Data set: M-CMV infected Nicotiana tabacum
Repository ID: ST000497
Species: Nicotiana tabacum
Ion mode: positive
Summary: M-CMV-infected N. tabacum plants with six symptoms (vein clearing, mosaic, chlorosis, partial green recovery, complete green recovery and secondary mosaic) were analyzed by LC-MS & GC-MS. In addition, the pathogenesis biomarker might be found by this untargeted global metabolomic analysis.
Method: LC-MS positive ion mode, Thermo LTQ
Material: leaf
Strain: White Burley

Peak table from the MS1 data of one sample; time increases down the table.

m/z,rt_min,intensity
459.6,5.35,3.8e4
413.0,5.35,2.9e4
899.8,5.35,2.8e4
283.3,5.35,2.5e4
282.3,5.35,2.4e4
737.7,5.35,2.3e4
949.9,5.35,2.1e4
948.7,5.35,1.9e4
697.9,5.35,1.9e4
634.3,5.35,1.9e4
830.1,5.35,1.8e4
776.5,5.35,1.7e4
665.6,5.35,1.7e4
159.0,5.36,4.8e4
766.1,5.36,3.5e4
244.2,5.36,3.3e4
817.7,5.36,3.2e4
875.4,5.36,2.3e4
115.0,5.36,2.1e4
414.5,5.36,2.0e4
444.4,5.36,1.9e4
118.8,5.36,1.8e4
998.7,5.36,1.8e4
200.3,5.36,5.1e4
568.6,5.36,2.4e4
259.2,5.36,1.9e4
635.4,5.36,1.8e4
759.7,5.37,4.1e4
552.0,5.37,3.8e4
639.4,5.37,3.3e4
349.3,5.37,3.2e4
856.8,5.37,2.4e4
855.7,5.37,2.4e4
274.3,5.37,2.2e4
824.9,5.37,1.9e4
838.2,5.37,1.7e4
985.6,5.37,1.7e4
777.6,5.37,1.7e4
929.0,5.37,1.7e4
836.7,5.37,1.6e4
